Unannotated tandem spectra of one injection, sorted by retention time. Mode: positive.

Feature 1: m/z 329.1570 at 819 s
{107.087, 8}, {135.114, 8}, {163.036, 11}, {209.091, 9}, {211.884, 12}, {212.877, 13}, {217.894, 8}, {227.197, 10}, {234.858, 18}, {253.903, 9}, {262.830, 8}, {281.915, 12}, {282.278, 12}, {283.900, 15}, {284.827, 11}, {296.912, 10}, {305.968, 9}, {329.158, 100}

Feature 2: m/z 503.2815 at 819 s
{80.948, 5}, {124.118, 6}, {131.084, 4}, {230.988, 5}, {245.266, 7}, {264.268, 5}, {280.288, 5}, {371.364, 6}, {418.995, 6}, {457.278, 8}, {458.279, 8}, {475.281, 5}, {475.360, 7}, {500.289, 5}, {501.342, 12}, {501.373, 11}, {501.738, 5}, {503.281, 100}

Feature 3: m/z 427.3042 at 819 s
{90.976, 5}, {101.072, 6}, {160.966, 9}, {165.088, 5}, {175.146, 6}, {200.202, 11}, {226.958, 5}, {240.059, 5}, {256.260, 5}, {375.171, 7}, {383.236, 5}, {384.975, 5}, {424.444, 17}, {425.130, 8}, {425.220, 13}, {425.366, 6}, {425.463, 20}, {427.306, 100}

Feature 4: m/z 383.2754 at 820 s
{87.049, 10}, {137.058, 8}, {258.033, 7}, {283.130, 9}, {312.149, 8}, {321.321, 12}, {338.342, 18}, {341.344, 7}, {347.260, 4}, {355.064, 5}, {380.330, 6}, {381.131, 4}, {381.268, 12}, {383.276, 100}

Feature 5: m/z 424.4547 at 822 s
{88.074, 1}, {116.111, 2}, {144.139, 2}, {146.103, 2}, {200.207, 3}, {201.055, 2}, {214.213, 2}, {256.907, 2}, {257.267, 2}, {290.107, 2}, {305.143, 2}, {312.324, 3}, {357.805, 2}, {363.812, 2}, {372.075, 2}, {376.785, 1}, {385.223, 2}, {424.451, 100}

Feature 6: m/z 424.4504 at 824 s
{82.946, 3}, {90.977, 4}, {115.969, 3}, {172.169, 3}, {200.203, 11}, {201.193, 3}, {215.962, 3}, {228.236, 4}, {254.017, 3}, {258.891, 5}, {275.097, 4}, {286.807, 3}, {319.836, 4}, {352.124, 3}, {377.325, 3}, {378.805, 3}, {386.235, 4}, {424.452, 100}

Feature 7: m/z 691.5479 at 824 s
{87.066, 5}, {99.080, 5}, {117.092, 8}, {133.087, 4}, {238.796, 4}, {267.173, 4}, {308.935, 4}, {331.302, 4}, {336.313, 4}, {395.768, 4}, {405.919, 4}, {446.746, 4}, {587.083, 4}, {599.514, 3}, {612.522, 3}, {643.447, 6}, {689.454, 14}, {691.547, 100}

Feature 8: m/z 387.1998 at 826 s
{80.950, 6}, {184.885, 8}, {191.174, 7}, {218.994, 10}, {304.038, 7}, {309.259, 9}, {323.143, 12}, {324.232, 9}, {338.345, 7}, {340.351, 9}, {341.200, 22}, {344.802, 6}, {371.247, 6}, {377.825, 8}, {385.116, 8}, {385.257, 66}, {385.299, 40}, {387.199, 100}

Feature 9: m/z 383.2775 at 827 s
{80.948, 7}, {91.038, 10}, {101.025, 10}, {125.132, 11}, {133.103, 7}, {133.966, 7}, {184.979, 8}, {214.004, 7}, {265.253, 8}, {283.143, 8}, {284.165, 7}, {324.989, 9}, {338.300, 7}, {338.337, 16}, {342.212, 7}, {367.202, 13}, {381.262, 18}, {383.278, 100}

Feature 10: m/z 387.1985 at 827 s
{80.950, 5}, {176.966, 4}, {195.011, 3}, {223.995, 3}, {252.877, 4}, {295.160, 4}, {304.203, 5}, {338.177, 4}, {338.857, 4}, {339.341, 4}, {341.139, 4}, {341.197, 7}, {344.410, 4}, {346.995, 4}, {385.136, 4}, {385.263, 28}, {385.372, 3}, {387.200, 100}

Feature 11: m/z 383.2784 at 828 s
{90.978, 56}, {134.999, 94}, {169.052, 56}, {196.109, 97}, {265.253, 75}, {267.114, 81}, {269.076, 94}, {289.140, 56}, {327.152, 91}, {338.354, 100}, {341.196, 97}, {381.142, 94}, {381.246, 59}, {381.270, 47}

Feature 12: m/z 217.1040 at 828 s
{80.948, 8}, {135.929, 10}, {148.091, 12}, {151.938, 36}, {158.156, 10}, {169.950, 4}, {170.194, 9}, {174.960, 5}, {175.946, 9}, {192.971, 9}, {217.105, 100}

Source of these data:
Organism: Mus musculus
Acquired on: Bruker impact HD (Q-TOF)
Material: cecum
Time: embryonic day 17.5
Dataset: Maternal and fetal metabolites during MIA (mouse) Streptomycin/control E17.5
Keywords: microbiome, fetomaternal, pregnancy, antibiotics
Repository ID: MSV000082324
